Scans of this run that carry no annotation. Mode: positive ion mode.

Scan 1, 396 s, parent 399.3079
# peak_mz	Int.
203.1439	265
203.1733	56
217.1046	1000
217.1481	121

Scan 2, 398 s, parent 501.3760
# peak_mz	Int.
60.9392	8
339.0613	15
473.2074	21
498.4774	5
499.7668	35
501.3772	1000

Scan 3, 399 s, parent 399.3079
# peak_mz	Int.
216.2988	893
311.1846	1000
311.2515	56

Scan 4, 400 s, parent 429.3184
# peak_mz	Int.
192.8805	16
245.1697	44
426.7058	28
429.3212	1000

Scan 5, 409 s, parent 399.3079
# peak_mz	Int.
217.0934	1000
217.1268	98
217.1732	53
266.3313	224

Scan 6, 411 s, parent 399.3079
# peak_mz	Int.
123.9768	49
399.3065	1000

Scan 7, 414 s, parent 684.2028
# peak_mz	Int.
73.0473	277
117.0895	112
207.0315	42
221.0821	209
281.0510	119
295.0993	99
341.0182	489
342.0158	127
355.0699	700
356.0677	69
400.9871	50
429.0877	1000
429.3505	45
430.0933	127
475.0010	129
489.0472	43
571.4646	61
651.1437	46
684.2024	516

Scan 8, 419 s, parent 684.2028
# peak_mz	Int.
73.0468	902
147.0657	541
148.0653	41
207.0322	479
221.0841	628
222.0905	62
223.0629	71
266.9985	364
281.0500	269
282.0494	59
324.9822	79
326.9630	56
340.9020	52
341.0169	1000
342.0203	132
355.0703	312
356.0673	42
400.9833	51
475.0015	61

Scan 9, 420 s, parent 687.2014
# peak_mz	Int.
73.0473	175
147.0646	117
207.0290	105
221.0848	199
284.0538	71
298.1008	80
341.0211	121
342.0246	100
343.0183	142
343.1851	99
344.0078	127
355.0689	265
356.0683	52
357.0694	55
358.0670	161
372.1231	64
429.0920	106
430.0888	830
430.4219	65
431.0841	343
432.0871	1000
432.1897	59
433.5211	59
448.1103	55
492.0489	169
493.0523	70
575.5039	133
687.2021	709

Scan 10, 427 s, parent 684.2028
# peak_mz	Int.
45.0142	44
73.0466	635
147.0653	377
207.0318	193
221.0845	287
223.0614	84
266.9990	256
281.0512	178
324.9870	85
341.0183	1000
342.0191	80
355.0698	159
400.9845	84

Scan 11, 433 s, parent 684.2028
# peak_mz	Int.
73.0463	1000
73.0882	41
98.1065	59
111.1160	78
131.0314	42
147.0645	482
207.0315	135
209.0081	73
221.0837	594
223.0620	65
266.9993	291
281.0505	337
324.9876	196
341.0173	880
342.0193	80
355.0702	139
400.9820	306
549.4845	90

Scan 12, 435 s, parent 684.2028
# peak_mz	Int.
73.0461	52
101.0678	44
207.0299	118
221.0839	385
281.0530	146
295.1037	89
324.9897	56
341.0166	250
355.0714	386
356.0692	93
429.0895	1000
429.7435	42
430.0867	100
475.0078	44
489.0523	53
631.9083	73
651.1452	48
684.2053	343

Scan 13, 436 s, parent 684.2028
# peak_mz	Int.
73.0462	612
73.9561	53
147.0656	180
192.0078	49
207.0307	333
208.0302	94
209.0106	131
221.0818	278
222.0841	102
223.0609	51
266.9995	163
281.0498	251
323.3960	49
341.0178	1000
341.2345	48
341.3575	47
355.0666	168
400.9849	60
430.0896	72
475.0155	55
475.2821	74
612.2582	70

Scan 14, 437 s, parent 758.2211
# peak_mz	Int.
60.0427	113
73.0467	70
102.0932	97
147.0766	47
221.0844	361
281.0515	849
341.0145	109
355.0690	358
355.7030	70
429.0894	641
430.0809	37
445.1188	137
503.1101	556
503.8559	45
504.3827	35
574.5004	43
614.4501	43
641.3785	54
690.9042	39
758.2219	1000

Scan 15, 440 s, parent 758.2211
# peak_mz	Int.
73.0465	72
221.0838	135
281.0505	1000
326.9681	48
341.0161	60
355.0680	138
369.1237	131
415.0316	49
429.0881	220
503.1099	299
690.5971	41
758.2224	380

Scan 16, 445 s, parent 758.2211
# peak_mz	Int.
205.0527	55
221.0839	297
222.0869	49
223.0028	43
281.0508	1000
295.1028	51
341.0188	101
355.0681	186
400.9875	65
413.0523	42
429.0873	340
503.1087	426
689.6096	48
758.2189	614

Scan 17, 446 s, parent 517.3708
# peak_mz	Int.
514.2540	8
517.3712	1000

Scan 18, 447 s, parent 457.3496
# peak_mz	Int.
353.2305	54
457.3498	1000

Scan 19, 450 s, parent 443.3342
# peak_mz	Int.
336.2989	71
443.3376	1000

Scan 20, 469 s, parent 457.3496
# peak_mz	Int.
149.9381	65
457.3468	1000

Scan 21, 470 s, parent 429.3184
# peak_mz	Int.
248.7816	28
261.1363	213
427.0613	114
429.3188	1000

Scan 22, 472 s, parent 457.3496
# peak_mz	Int.
457.2751	102
457.3107	151
457.3502	1000
457.4296	32
457.4918	10
457.6928	7
457.7224	18
457.7534	16
457.7979	15
457.8407	5

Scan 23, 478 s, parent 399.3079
# peak_mz	Int.
60.0632	1000
246.2482	53
399.3090	900

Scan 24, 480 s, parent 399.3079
# peak_mz	Int.
305.9818	80
387.7892	25
399.3109	1000

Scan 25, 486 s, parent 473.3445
# peak_mz	Int.
153.0499	102
186.2157	202
232.2403	10
305.9214	15
333.1527	161
333.1881	28
429.3181	237
429.3748	24
429.4135	17
473.3493	1000

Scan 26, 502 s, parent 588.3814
# peak_mz	Int.
60.0442	833
102.0911	1000
431.2328	54

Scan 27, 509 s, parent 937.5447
# peak_mz	Int.
59.0499	48
551.2046	325
595.1981	41
627.2210	153
659.2473	1000
660.2529	78
937.5427	155

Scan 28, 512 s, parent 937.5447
# peak_mz	Int.
60.0452	61
551.2035	579
552.2065	76
555.1984	70
627.2203	417
659.2468	1000
660.2454	105
836.0754	54
937.5377	302

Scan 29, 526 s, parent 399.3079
# peak_mz	Int.
67.5032	67
95.0456	599
217.1059	380
281.5031	62
399.3096	1000

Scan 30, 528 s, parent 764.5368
# peak_mz	Int.
60.0444	1000
102.0908	328
340.1980	58
487.1089	48

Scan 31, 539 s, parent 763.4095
# peak_mz	Int.
60.0437	119
60.0712	8
87.0455	71
87.0775	9
233.0156	27
397.0918	20
485.1111	193
485.1924	9
486.1090	16
489.1705	17
507.2111	42
523.2413	9
651.4236	21
652.4578	51
697.9308	9
748.5124	41
759.6667	8
761.4183	15
761.5524	10
763.4097	1000

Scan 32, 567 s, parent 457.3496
# peak_mz	Int.
261.1346	64
457.3529	1000

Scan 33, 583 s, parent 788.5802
# peak_mz	Int.
60.0443	328
102.0912	1000
788.5818	155

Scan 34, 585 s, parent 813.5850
# peak_mz	Int.
59.0602	249
60.0429	1000
138.9820	48
195.0013	320
222.7756	150
371.6744	45
460.9722	88
587.4327	117
609.8644	458
611.4598	163
641.4377	291
641.8220	43
693.8649	88

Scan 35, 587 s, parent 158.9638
# peak_mz	Int.
46.9866	1000

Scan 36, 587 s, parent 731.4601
# peak_mz	Int.
71.0490	255
97.0266	89
125.1217	34
149.0582	267
156.9637	259
169.0232	249
196.9965	165
245.9548	36
301.2113	121
325.2106	115
395.1863	51
395.7429	39
419.1991	59
429.2381	77
437.2037	43
439.2230	140
451.2221	282
453.2376	169
454.1055	41
475.2184	587
475.9228	49
533.7532	143
585.4516	80
602.5280	58
620.4955	95
731.4559	1000

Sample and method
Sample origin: Thapsia garganica
Preparation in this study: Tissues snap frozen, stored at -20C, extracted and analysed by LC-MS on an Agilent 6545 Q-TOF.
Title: Thapsia Chemical Defense
